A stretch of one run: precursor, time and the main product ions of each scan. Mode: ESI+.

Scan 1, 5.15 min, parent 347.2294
m/z = 107.0829,109.0648,109.0992,118.0881,175.1084,186.9422,197.1117,212.1726,232.9200,232.9412,241.1311,254.2513,277.2249,287.1519,287.1986,287.2469,288.1978,304.2184,304.2912,305.2456,311.2135,313.1629,313.1981,313.9056,329.1935,331.2236,345.1549,347.2279
RA = 314,356,496,272,328,238,580,196,175,140,419,265,272,224,517,559,384,300,314,245,259,265,349,440,384,293,440,999

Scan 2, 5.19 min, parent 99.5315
m/z = 87.0113,88.0228,89.0236,97.0090
RA = 145,999,984,941

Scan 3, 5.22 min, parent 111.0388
m/z = 87.0001,96.0091,99.0105,99.9682
RA = 762,609,999,423

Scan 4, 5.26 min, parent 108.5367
m/z = 80.3585,98.5106,99.1074
RA = 50,999,191

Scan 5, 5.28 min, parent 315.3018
m/z = 99.0797,105.0743,117.0749,130.0573,149.0644,152.1451,175.1478,195.1239,200.1317,203.8526,221.1552,229.0858,243.1354,254.2463,254.9649,255.2538,256.8985,278.2153,279.2309,280.1917,280.2616,280.8510,297.1656,297.6729,298.2700,299.0636,299.2768,315.2998
RA = 266,393,599,400,400,353,413,253,160,293,373,360,366,999,246,346,200,326,386,233,233,273,453,186,246,226,280,619

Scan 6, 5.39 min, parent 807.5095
m/z = 184.0777,209.0800,290.2433,357.0558,371.1354,371.3231,389.1414,390.1970,393.2107,393.3041,399.2332,401.1142,435.2961,437.2726,449.7395,459.2622,461.0874,477.2120,497.1311,500.2430,503.3245,527.1663,580.1284,623.1772,710.6602,753.4477,778.4854,805.5395
RA = 317,232,203,228,247,208,351,247,218,999,198,218,208,223,198,218,228,282,203,213,252,213,198,237,277,213,228,203

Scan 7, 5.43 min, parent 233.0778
m/z = 160.9921,174.0080,195.9581,203.1156,209.0570,219.0202,219.0408,233.0795
RA = 331,352,251,381,359,280,208,999

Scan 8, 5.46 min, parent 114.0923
m/z = 100.0020,114.0913
RA = 150,999

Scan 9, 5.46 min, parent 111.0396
m/z = 79.0140,88.0248,91.0248,96.0052,97.0266,99.0145,109.0378
RA = 575,999,646,616,494,676,646

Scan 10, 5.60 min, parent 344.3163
m/z = 105.0886,109.1000,124.1211,135.0719,139.1101,155.1025,163.0760,173.1121,174.9689,235.1307,240.2272,263.2039,278.2831,279.2807,283.0807,291.1207,291.2722,293.2070,306.2638,307.1516,308.2954,309.1721,309.2931,322.2725,327.1963,329.1644,342.3241,342.3719
RA = 613,443,443,318,726,659,511,409,443,420,659,454,704,500,397,624,624,636,545,534,999,465,749,465,465,465,409,715

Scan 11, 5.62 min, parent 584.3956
m/z = 125.1020,190.9479,211.1747,265.1555,278.2186,284.1905,284.2593,285.1933,286.1905,287.2029,299.1633,301.2195,301.2505,311.8589,315.1923,317.1682,337.1140,339.1610,341.1302,371.0966,401.2188,439.2155,451.3044,543.0206,545.2278,562.2360,568.3188,569.3429
RA = 185,202,181,212,160,999,181,125,153,146,125,174,136,136,157,122,174,181,181,171,205,174,164,129,202,233,216,157

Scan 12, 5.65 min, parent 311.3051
m/z = 101.0703,123.0802,142.9319,155.1116,209.1199,211.1775,214.2071,247.0691,247.1691,267.2770,268.2573,280.2848,294.2802,295.2222,308.9799,309.2141,311.3036
RA = 125,32,99,142,84,65,180,160,47,82,122,47,122,95,68,70,999

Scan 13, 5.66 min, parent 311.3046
m/z = 105.0335,119.0795,129.8714,142.9373,144.9377,149.0639,165.0861,167.1383,171.0572,183.1777,193.1545,205.0520,225.1998,247.2035,250.9431,251.7752,267.2784,275.1533,281.8245,290.0329,290.1548,292.2070,292.9619,293.1933,294.2154,294.2495,294.7953,311.3073
RA = 149,198,264,264,132,149,146,59,128,160,156,257,177,156,139,118,156,215,187,80,66,156,111,149,108,132,128,999

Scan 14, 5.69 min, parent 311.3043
m/z = 85.1007,121.0990,125.0931,142.9391,158.1069,183.1400,201.0439,211.0765,224.1987,227.0593,267.2736,268.2657,270.7328,293.2071,295.1915,296.1657,308.8192,309.1267,309.2281,311.3061
RA = 155,173,251,181,240,162,192,177,111,240,162,177,192,166,243,166,77,111,192,999

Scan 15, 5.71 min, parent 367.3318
m/z = 151.1145,157.1086,163.0618,167.0819,173.1331,186.1058,198.1428,208.1724,211.1516,265.2170,306.2821,307.2782,308.2905,309.1128,311.1292,313.2507,327.2521,333.1437,341.2400,342.3463,348.1972,348.2937,350.2702,351.1450,351.3100,357.2357,365.1338,367.3320
RA = 160,138,145,99,119,143,99,160,145,116,999,131,148,123,133,138,121,111,111,140,155,135,111,143,106,109,106,481

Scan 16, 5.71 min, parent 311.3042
m/z = 142.9415,163.1431,171.1145,198.1232,245.0797,252.1729,267.2735,277.2215,281.1709,292.8872,293.1696,293.2037,295.2299,295.2564,309.2351,311.3024
RA = 331,331,294,288,227,368,196,343,233,300,178,123,411,349,215,999

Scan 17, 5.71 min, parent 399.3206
m/z = 84.0678,128.0969,141.1031,145.0981,182.1219,197.0139,211.1747,214.2043,223.1284,225.1194,225.1999,241.1889,257.1903,268.2103,269.2271,277.1454,285.2019,289.0926,296.3026,322.8723,333.1255,364.3191,375.1054,379.1899,383.3588,391.1435,397.2968,399.3216
RA = 411,379,367,354,259,297,272,373,310,480,266,999,557,272,259,379,341,291,322,266,240,310,310,392,278,297,259,487

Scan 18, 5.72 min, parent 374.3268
m/z = 95.0473,121.1055,149.0639,213.1233,220.1217,221.1640,246.2325,255.2289,255.2570,256.0898,256.2329,270.2686,292.1596,295.2359,313.1487,321.0639,323.1188,325.0872,337.2418,340.2419,354.1726,359.1959,361.7813,364.3115,369.1501,372.2426,372.2793,372.3077
RA = 564,426,426,416,509,462,518,999,268,176,389,398,268,555,351,324,194,444,462,305,185,490,259,481,416,527,416,351

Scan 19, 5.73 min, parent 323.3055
m/z = 83.0882,99.0461,112.0979,114.0936,141.0889,142.8892,174.1206,195.1322,200.8664,222.1110,222.9532,231.1393,235.2130,249.1483,252.1318,261.1054,277.2744,279.2779,301.1608,303.1408,307.2443,309.2245,321.1404,323.3073
RA = 148,150,92,103,141,74,114,83,141,65,134,98,101,121,78,110,156,130,194,94,80,150,74,999

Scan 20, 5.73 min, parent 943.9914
m/z = 175.0425,185.0848,231.1061,265.2429,275.1698,295.0924,318.2206,321.1529,331.1727,337.1249,343.2111,358.1455,360.1987,368.2110,430.2668,465.2324,509.2326,537.9969,645.3188,673.1085,711.3484,782.8501,820.3544,832.8654,861.0155,866.1563,894.0979,943.9908
RA = 432,508,381,372,347,415,432,390,474,364,372,356,440,491,364,356,372,474,533,398,415,356,415,364,356,381,356,999

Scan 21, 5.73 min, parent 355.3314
m/z = 90.9735,121.0617,168.9655,175.1583,191.1759,196.1721,225.1134,231.0456,233.0624,257.1438,263.1588,277.1122,294.2747,295.2222,295.2801,295.7792,298.7989,299.1839,320.2131,335.3096,337.1979,338.3025,353.1370,353.2603
RA = 487,427,816,207,414,682,646,366,427,146,670,244,999,451,950,926,487,451,414,756,439,500,573,487

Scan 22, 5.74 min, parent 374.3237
m/z = 125.0908,131.0817,140.0542,165.0887,184.1422,201.1651,215.1713,227.1312,233.1171,255.2293,256.2425,297.2580,311.1677,320.0779,329.1968,333.1472,339.2892,349.1066,351.1519,352.1552,353.1333,354.1463,354.2324,355.1384,356.2444,357.1530,372.2408,372.3141
RA = 419,330,441,463,441,294,382,323,338,757,463,309,367,301,345,213,338,389,345,367,367,360,228,375,264,330,353,999

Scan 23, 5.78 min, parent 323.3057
m/z = 95.0571,110.0093,125.0309,178.0723,179.1403,194.1173,201.9809,211.1199,215.1451,263.2460,295.1165,321.1471,323.3054
RA = 303,257,228,392,245,25,164,274,169,211,131,223,999

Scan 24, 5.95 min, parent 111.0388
m/z = 87.0057,88.0230,96.0092,97.0090,97.0310,98.1204,98.9433,99.0125
RA = 697,221,720,837,953,999,523,674

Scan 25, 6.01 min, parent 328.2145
m/z = 123.1155,135.1135,163.1481,169.1904,183.8402,201.1285,209.0884,215.0226,221.2025,231.2325,245.1917,248.2520,249.2550,249.7763,251.0409,263.0815,267.2638,273.1817,282.2987,296.2855,309.2246,310.3050,311.2730,313.1768,326.2065,326.3228
RA = 310,207,290,290,31,254,290,228,207,963,207,238,228,191,445,331,212,228,217,259,140,243,264,98,243,999

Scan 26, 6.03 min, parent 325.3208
m/z = 122.9766,156.1210,169.1930,215.0256,227.0893,231.2357,233.0352,239.1994,248.2769,262.1087,279.1005,279.2310,279.2775,281.1976,281.2914,282.3221,286.2840,291.1921,291.3176,296.2958,300.8954,308.2467,308.2913,309.1583,322.7724,323.3048,323.3334,325.3200
RA = 67,27,54,37,42,46,49,55,40,45,57,50,65,20,118,70,26,75,22,27,51,22,53,27,61,54,50,999

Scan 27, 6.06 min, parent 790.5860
m/z = 99.0798,117.0902,118.0973,129.0889,140.0732,177.1081,233.1733,237.1776,261.0863,273.2378,301.2094,307.0822,355.1382,395.1998,442.1913,442.3042,458.8787,496.2138,497.2151,497.7250,504.0828,531.1719,591.0914,603.3433,651.0536,775.5592,788.2775,790.5900
RA = 481,999,583,583,537,462,583,444,509,666,435,500,435,453,472,537,444,481,462,583,472,453,601,462,453,518,592,962

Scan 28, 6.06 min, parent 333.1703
m/z = 75.0290,109.1001,127.1067,129.0550,149.0596,157.8921,187.0428,191.1486,193.1547,229.9774,243.0054,253.2115,254.2196,299.2701,313.1770,313.2227,315.2984,315.9518,320.1920,331.2273,331.3032
RA = 184,201,176,238,999,201,268,238,205,205,130,882,230,209,180,259,67,326,184,163,159

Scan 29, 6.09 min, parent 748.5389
m/z = 89.0630,113.0576,114.9232,121.1077,133.0854,137.1336,161.0803,177.1106,211.1602,235.0820,286.9503,309.2770,357.1493,379.1744,421.2552,425.1689,465.1638,530.3197,591.3569,607.2751,615.2272,629.0311,646.0363,681.1421,693.3867,709.4675,730.9700,748.5342
RA = 484,476,423,500,361,400,338,792,522,346,377,838,438,423,346,415,392,453,346,369,400,500,361,400,430,377,761,999

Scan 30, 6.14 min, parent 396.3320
m/z = 93.0674,103.0707,126.0622,133.0867,137.0941,152.1255,159.1184,177.1096,200.8299,209.1230,229.2176,239.1483,239.1964,252.1920,296.2933,297.2370,298.2358,299.2563,319.2205,329.2165,335.1825,352.9206,361.3771,377.1992,378.1994,379.3058,380.3213,394.3505
RA = 216,239,239,324,324,235,216,253,249,220,253,281,206,225,267,586,324,211,220,300,206,235,216,206,220,999,286,211

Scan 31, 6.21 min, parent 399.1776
m/z = 89.0574,127.0753,142.9321,157.0963,161.1308,175.1479,179.0154,207.1956,219.2085,225.1613,275.1964,291.2770,296.2990,297.2971,298.0677,299.2495,315.1643,333.2201,334.1788,341.2439,345.2473,357.2134,359.2564,380.1973,380.2865,382.2273,397.2822,399.1798
RA = 242,157,97,94,112,142,79,154,157,91,154,136,221,160,94,88,203,166,103,136,88,130,148,103,176,100,215,999

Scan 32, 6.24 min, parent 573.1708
m/z = 133.0862,143.0890,167.1385,233.0930,233.1840,247.2037,257.1440,309.2912,311.2661,315.2031,317.0835,328.2095,331.2164,365.1440,372.2965,385.2491,416.1992,437.1809,443.1909,443.7896,451.1907,493.2910,526.2946,537.3243,539.3121,541.3083,570.2496,573.1715
RA = 308,185,134,266,145,148,182,143,123,129,120,134,148,131,204,154,126,120,123,137,120,157,162,120,137,154,143,999

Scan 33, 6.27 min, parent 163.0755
m/z = 105.0334,163.0754
RA = 519,999

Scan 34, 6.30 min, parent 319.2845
m/z = 85.1173,89.0613,90.0658,98.0712,133.0877,151.0971,176.9441,191.1790,192.1834,209.1895,227.1942,279.1945,283.2281,283.2631,315.1960,316.3441,319.2891
RA = 999,789,641,567,234,740,74,666,419,839,530,493,444,444,555,419,666

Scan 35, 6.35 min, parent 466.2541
m/z = 91.0532,93.0693,135.1158,187.1487,244.1625,263.1589,302.7949,309.1268,316.1813,319.2321,331.0354,333.2054,339.1574,353.3015,365.3368,375.0516,381.3453,382.6547,382.8452,385.2921,386.2951,386.3500,387.2962,425.1526,443.1949,449.3437,460.1654,464.1783
RA = 35,27,44,38,40,30,33,32,37,27,30,33,31,34,27,29,29,32,32,999,218,26,107,31,26,29,36,26

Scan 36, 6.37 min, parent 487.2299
m/z = 87.0446,95.0493,133.0866,134.0895,169.2034,171.0131,177.0445,179.1243,227.2005,256.1503,268.1356,289.0015,293.1833,313.7436,319.2925,329.1645,339.1685,407.3366,408.3203,408.3524,415.2587,435.7438,452.3145,453.3678,467.2758,470.3232,484.8327,487.2295
RA = 113,239,137,215,161,107,110,209,152,107,197,116,134,161,125,149,110,644,137,203,212,173,161,167,125,146,110,999

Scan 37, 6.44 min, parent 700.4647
m/z = 89.0641,102.0661,117.0534,133.0912,134.0872,165.0964,209.1229,211.1054,241.0507,247.2099,291.2307,295.1643,312.1821,316.6906,326.2101,330.7538,335.2588,415.2668,429.2779,507.3549,517.3848,525.3326,567.2878,600.4525,630.8923,678.3539,691.9500,700.4703
RA = 216,262,183,352,201,219,370,190,183,226,295,255,198,219,212,208,183,187,237,284,201,226,201,208,194,208,270,999

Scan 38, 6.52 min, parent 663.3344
m/z = 119.0491,123.1133,124.0768,149.0930,167.1127,195.0666,217.0884,239.1747,276.2029,283.1075,337.1176,338.1258,367.1095,368.8789,438.3077,451.1650,451.3424,506.7728,537.2963,543.3826,561.4114,562.4105,562.6792,563.4068,583.4379,584.4419,661.4445,663.3345
RA = 35,35,43,34,39,40,38,33,39,45,33,35,38,37,38,39,41,42,34,132,48,56,45,45,91,42,58,999

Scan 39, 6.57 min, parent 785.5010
m/z = 97.0971,132.0714,133.0863,153.0144,179.1084,197.1340,213.2263,219.1053,251.0755,257.2518,265.1653,265.2138,309.2731,324.2240,341.2401,365.1544,415.2505,435.2459,503.3285,532.3589,651.2511,678.2192,688.5215,689.5194,690.5547,693.4663,721.0363,765.9119
RA = 207,239,178,150,150,245,146,146,146,191,156,165,315,146,143,140,146,156,200,181,153,156,999,226,258,299,150,175

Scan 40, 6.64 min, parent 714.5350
m/z = 133.0853,140.0707,217.1617,227.1637,241.1155,277.2149,291.2022,299.1943,309.2783,310.2776,310.3268,311.2941,331.0245,341.1960,352.3158,353.1745,354.2999,425.8251,444.8244,599.3651,607.2654,615.0548,652.7639,668.4288,679.4959,697.4979,711.9373,714.5352
RA = 124,135,120,128,135,141,149,116,999,269,135,116,130,133,126,122,114,139,114,111,116,120,114,130,154,135,122,471

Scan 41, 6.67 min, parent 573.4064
m/z = 89.0591,102.0681,107.0891,133.0870,155.0994,177.1151,195.1212,199.0983,208.1439,309.1622,333.2491,336.2534,355.2211,370.7256,383.7328,393.3051,421.2433,450.2833,451.2752,480.8162,513.1703,564.8980,564.9879,565.3888,565.4368,567.3726,568.3525,573.4138
RA = 479,322,239,689,244,388,256,252,252,289,351,272,244,330,239,244,277,334,244,520,252,446,281,578,252,347,301,999

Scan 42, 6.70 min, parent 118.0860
m/z = 104.5412,118.0869
RA = 150,999

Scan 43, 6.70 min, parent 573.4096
m/z = 93.0751,97.1051,109.1084,133.0901,243.0922,245.1390,253.2096,254.1468,270.2264,279.1249,360.2558,385.1790,437.7757,443.4799,472.2828,481.2896,492.1175,492.7969,512.3467,527.9835,533.1394,537.3337,550.8222,551.7977,564.8962,568.3669,569.3366,573.4053
RA = 448,386,407,393,379,351,358,489,482,413,558,358,393,475,338,351,331,351,358,413,393,324,379,358,496,441,413,999

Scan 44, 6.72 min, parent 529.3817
m/z = 87.0466,117.0911,133.0847,161.1132,199.1292,225.1345,232.1259,254.1468,291.1855,307.1833,309.2109,318.8098,321.1318,335.7724,341.2256,345.2400,345.2917,413.2602,428.2682,429.2823,437.2683,476.8384,509.4529,520.8710,521.3657,522.8683,523.5938,527.3898
RA = 355,349,698,403,445,451,463,843,439,337,337,385,343,331,427,397,379,397,475,355,361,373,439,686,999,337,391,451

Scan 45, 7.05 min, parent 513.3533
m/z = 76.0761,102.0681,117.0965,128.1509,131.0727,133.0925,134.0872,144.0798,174.1023,174.1338,177.1106,209.1057,249.1327,289.1434,341.2548,362.2126,365.1278,415.2546,427.2062,464.3111,495.3924,496.4014,498.3680,506.8535,506.8983,507.3638,508.3405,513.3535
RA = 161,178,189,153,153,200,131,181,136,134,200,170,145,159,153,161,150,217,153,181,206,214,147,142,167,145,142,999

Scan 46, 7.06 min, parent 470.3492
m/z = 111.0711,124.0814,133.0851,140.0688,177.1134,199.1258,221.1332,232.1289,242.7885,243.1634,254.1404,265.1604,276.1530,342.7770,362.2220,362.4133,363.7255,370.7332,373.2128,374.7093,441.2680,460.3107,461.8410,462.3318,463.3267,464.2857,464.3207,464.8298
RA = 409,369,743,539,551,426,437,369,403,670,414,358,431,403,999,414,431,721,959,375,352,494,715,624,414,363,743,369

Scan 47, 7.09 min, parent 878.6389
m/z = 113.1316,131.0704,161.1207,177.1134,183.1159,183.2157,271.2598,272.1741,272.2659,305.9684,312.9835,368.2227,381.1940,389.0235,399.2210,465.0912,471.2343,472.2438,536.7529,537.0385,591.2191,593.0648,597.4104,638.7560,697.3312,805.2399,861.6052,878.6382
RA = 291,180,180,229,274,217,192,188,197,184,217,229,225,254,213,237,225,246,201,242,192,291,184,197,279,180,188,999

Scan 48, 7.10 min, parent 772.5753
m/z = 89.0611,133.0853,140.0731,159.1384,163.1101,185.1120,255.2282,289.1739,309.2946,359.3091,365.1393,377.2184,381.2328,398.1969,406.3945,431.2737,441.2136,471.2333,472.2393,547.3282,577.3208,607.4224,614.3994,619.0547,706.5163,708.5045,709.4731,755.6259
RA = 329,382,370,364,288,270,999,306,270,447,317,264,276,329,288,282,335,312,364,276,259,264,323,264,264,294,323,300

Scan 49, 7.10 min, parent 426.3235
m/z = 89.0592,134.1015,151.0945,159.1109,177.1080,188.1072,200.0784,210.1159,217.0388,239.1441,243.1665,250.9307,254.1403,268.7153,285.2792,291.2193,310.2533,318.1924,318.7015,319.2007,326.7100,327.7163,329.1805,347.3180,383.2655,407.3328,408.2480,417.8114
RA = 303,377,999,266,298,308,255,298,250,303,377,457,266,308,303,250,303,282,308,484,335,287,462,664,313,313,351,404

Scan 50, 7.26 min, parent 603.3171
m/z = 87.0428,88.0454,127.1538,177.1055,233.1567,239.0919,253.0672,264.9648,283.1152,285.2793,287.1469,297.2480,300.8438,400.1392,431.1170,438.7702,487.2916,513.3145,520.9769,523.4163,524.3536,524.4219,547.1471,559.3132,559.3649,566.4348,566.4821,603.3157
RA = 195,158,212,121,175,141,129,132,178,129,166,172,184,184,146,146,175,121,164,181,121,123,126,126,181,161,204,999

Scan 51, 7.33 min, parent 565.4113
m/z = 89.0609,133.0935,139.1454,166.1019,173.9870,187.0972,201.1175,221.1406,238.1676,241.2454,249.2271,275.1504,287.1763,295.2242,295.6941,333.1513,353.2645,416.9460,430.9149,439.2632,526.8148,533.1257,556.8915,557.3969,557.9085,559.3745,563.3954,565.4044
RA = 368,486,342,322,329,414,309,302,375,335,309,335,335,421,348,381,302,408,480,394,322,329,999,329,309,348,342,388

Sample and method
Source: Homo sapiens
MS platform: maXis
Study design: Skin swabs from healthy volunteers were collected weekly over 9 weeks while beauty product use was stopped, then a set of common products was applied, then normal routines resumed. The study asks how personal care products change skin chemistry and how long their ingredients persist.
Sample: material: skin swab, Arm; method: C18 positive ESI, maXis Q-TOF; treatment: personal products resumed; time: week 9; clinical group: healthy
Data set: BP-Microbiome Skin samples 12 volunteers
